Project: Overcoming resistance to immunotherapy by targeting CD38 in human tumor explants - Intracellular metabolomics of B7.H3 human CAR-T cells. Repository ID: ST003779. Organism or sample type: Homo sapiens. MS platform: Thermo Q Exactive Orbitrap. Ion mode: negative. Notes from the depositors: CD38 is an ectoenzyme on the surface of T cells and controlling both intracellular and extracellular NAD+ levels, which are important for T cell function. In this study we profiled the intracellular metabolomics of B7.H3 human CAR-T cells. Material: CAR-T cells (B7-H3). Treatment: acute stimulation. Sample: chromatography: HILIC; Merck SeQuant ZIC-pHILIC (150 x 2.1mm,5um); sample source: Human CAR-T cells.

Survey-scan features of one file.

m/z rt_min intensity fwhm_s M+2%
371.046 9.26 2.3e5 13 -
491.084 9.26 2.2e5 14 -
289.067 9.26 1.9e5 25 -
207.036 9.26 1.7e5 8 -
247.093 9.28 1.4e6 12 -
337.041 9.28 1.2e6 46 -
230.066 9.28 9.8e5 10 -
121.029 9.28 8.8e5 18 -
292.058 9.28 7.8e5 8 -
307.078 9.28 5.4e5 9 -
130.998 9.28 4.4e5 19 -
199.036 9.28 3.8e5 10 -
218.066 9.28 2.3e5 13 -
304.067 9.28 1.9e5 17 -
127.051 9.30 1.2e6 10 -
383.046 9.30 1.1e6 12 -
195.051 9.30 4.7e5 12 -
124.001 9.30 2.4e5 10 -
372.108 9.30 2.3e5 8 -
189.040 9.30 2.2e5 13 -
307.030 9.30 2.1e5 42 -
144.030 9.30 2.1e5 30 -
297.972 9.30 2.1e5 5 -
212.056 9.30 2.0e5 31 -
419.956 9.30 2.0e5 9 -
217.082 9.30 1.8e5 20 -
233.030 9.32 2.1e5 29 -
112.987 9.32 1.7e5 17 -
421.062 9.32 1.7e5 17 -
121.040 9.34 8.0e5 17 -
341.072 9.34 4.7e5 15 -
787.119 9.34 3.4e5 10 -
366.067 9.34 2.8e5 18 -
348.062 9.36 4.4e5 13 -
355.051 9.36 3.4e5 28 -
80.965 9.36 3.1e5 67 -
214.048 9.36 2.8e5 12 -
113.035 9.36 2.3e5 7 -
646.049 9.36 2.0e5 8 -
125.899 9.36 1.8e5 28 -
102.027 9.36 1.8e5 13 -
329.031 9.36 1.7e5 15 -
391.051 9.38 5.6e5 14 -
175.085 9.38 4.1e5 10 -
79.957 9.38 3.9e5 12 -
521.032 9.38 3.8e5 10 -
163.113 9.38 3.2e5 451 -
543.014 9.38 2.6e5 9 -
325.041 9.38 2.6e5 22 -
429.047 9.38 2.5e5 13 -
345.026 9.38 2.5e5 15 -
125.006 9.39 6.6e5 13 -
163.999 9.39 5.9e5 14 -
174.964 9.39 4.7e5 10 -
231.062 9.39 3.7e5 13 -
418.000 9.39 3.6e5 14 -
286.977 9.39 3.3e5 14 -
175.010 9.39 3.2e5 18 -
347.025 9.39 2.9e5 20 -
404.012 9.39 2.6e5 10 -
335.095 9.39 2.1e5 17 -
173.045 9.39 1.7e5 27 -
175.041 9.39 1.7e5 17 -
227.201 9.39 1.6e5 20 -
341.108 9.41 7.2e5 14 -
499.050 9.41 5.4e5 9 -
346.046 9.41 4.3e5 9 -
463.016 9.41 2.6e5 9 -
272.999 9.41 2.6e5 13 -
396.018 9.41 2.4e5 7 -
101.060 9.41 1.8e5 62 -
543.105 9.41 1.8e5 9 -
374.041 9.43 1.1e6 13 -
222.043 9.43 9.8e5 9 -
365.035 9.43 6.7e5 14 -
321.013 9.43 6.3e5 13 -
309.046 9.43 6.1e5 24 -
112.988 9.43 6.0e5 13 -
319.047 9.43 5.7e5 14 -
124.002 9.43 5.7e5 10 -
113.035 9.43 5.2e5 9 -
125.004 9.43 3.5e5 10 -
124.013 9.43 2.9e5 12 -
110.072 9.43 2.8e5 19 -
507.078 9.43 2.3e5 12 -
265.019 9.43 2.0e5 13 -
208.985 9.43 1.9e5 15 -
323.024 9.43 1.8e5 13 -
394.062 9.43 1.6e5 20 -
278.001 9.45 9.2e5 14 -
253.001 9.45 8.7e5 15 -
123.902 9.45 8.5e5 51 -
189.003 9.45 5.9e5 21 -
546.109 9.45 5.5e5 10 -
122.975 9.45 5.2e5 19 -
437.019 9.45 5.0e5 10 -
200.024 9.45 4.4e5 12 -
333.026 9.45 4.1e5 20 -
234.991 9.45 3.7e5 16 -
357.026 9.45 3.1e5 7 -
344.043 9.45 3.1e5 12 -
391.032 9.45 2.8e5 17 -
374.053 9.45 2.3e5 8 -
272.007 9.45 1.9e5 10 -
278.051 9.45 1.9e5 10 -
305.032 9.45 1.6e5 28 -
418.092 9.47 1.1e6 12 -
373.038 9.47 8.7e5 10 -
197.006 9.47 7.2e5 14 -
335.042 9.47 5.4e5 13 -
393.047 9.47 4.0e5 12 -
386.087 9.47 2.8e5 10 -
355.979 9.47 2.4e5 18 -
337.995 9.47 1.7e5 12 -
443.078 9.47 1.7e5 16 -
395.009 9.47 1.7e5 6 -
356.975 9.49 9.6e5 21 -
174.998 9.49 3.6e5 13 -
361.021 9.49 3.4e5 10 -
125.900 9.49 3.1e5 23 -
411.077 9.49 2.5e5 17 -
469.017 9.49 2.4e5 10 -
520.034 9.49 1.8e5 8 -
130.087 9.51 4.1e5 102 -
143.107 9.51 3.5e5 379 -
350.049 9.51 3.1e5 12 -
340.060 9.51 2.1e5 15 -
86.025 9.53 3.1e5 13 -
372.030 9.53 2.4e5 9 -
445.090 9.53 2.0e5 8 -
349.041 9.55 5.2e5 25 -
188.056 9.55 4.8e5 10 -
145.050 9.55 2.3e5 12 -
337.077 9.55 1.9e5 7 -
226.035 9.55 1.9e5 12 -
100.985 9.57 8.6e5 258 -
142.014 9.57 1.7e5 50 -
385.062 9.59 8.6e5 22 -
254.990 9.59 1.7e5 7 -
336.057 9.61 2.2e5 27 -
251.040 9.63 6.3e5 25 -
167.046 9.63 5.4e5 21 -
257.077 9.63 4.8e5 14 -
301.067 9.63 3.7e5 15 -
135.056 9.63 1.7e5 15 -
151.024 9.63 1.7e5 38 -
275.088 9.64 1.1e6 22 -
194.045 9.64 2.3e5 14 -
324.065 9.64 2.2e5 29 -
227.067 9.64 1.9e5 14 -
125.035 9.64 1.8e5 44 -
243.061 9.64 1.8e5 28 -
293.098 9.66 4.2e5 32 -
229.046 9.66 3.7e5 12 -
193.035 9.66 2.3e5 25 -
162.960 9.66 2.2e5 12 -
177.040 9.66 1.7e5 24 -
201.040 9.68 8.8e5 22 -
291.071 9.68 3.4e5 12 -
336.898 9.68 2.3e5 19 -
153.019 9.70 8.9e5 15 -
365.053 9.70 6.4e5 16 -
257.030 9.70 5.5e5 15 -
328.058 9.70 4.8e5 12 -
236.987 9.70 3.8e5 17 -
185.056 9.70 3.7e5 21 -
185.009 9.70 2.7e5 16 -
369.046 9.70 2.4e5 35 -
289.067 9.70 2.4e5 20 -
133.014 9.72 1.4e6 49 -
332.975 9.72 2.9e5 15 -
364.057 9.72 1.7e5 16 -
74.025 9.74 1.3e6 13 -
108.042 9.74 1.2e6 10 -
203.019 9.74 1.1e6 14 -
343.030 9.74 1.1e6 19 -
104.035 9.74 9.2e5 12 -
77.028 9.74 5.7e5 9 -
141.019 9.74 4.8e5 17 -
236.030 9.74 4.6e5 9 -
349.077 9.74 3.3e5 22 -
272.088 9.74 3.1e5 17 -
183.029 9.74 2.5e5 20 -
187.024 9.74 2.5e5 58 -
152.534 9.74 2.0e5 13 -
170.997 9.74 1.9e5 38 -
174.012 9.74 1.8e5 44 -
248.049 9.74 1.7e5 24 -
314.965 9.76 4.3e5 20 -
266.998 9.76 2.8e5 15 -
198.040 9.76 2.1e5 21 -
318.022 9.76 1.9e5 10 -
201.051 9.76 1.7e5 23 -
215.019 9.78 5.7e5 22 -
505.012 9.78 2.0e5 15 -
305.032 9.78 1.8e5 14 -
351.037 9.78 1.7e5 21 -
320.062 9.80 5.1e5 24 -
344.975 9.80 4.3e5 13 -
383.083 9.80 4.2e5 8 -
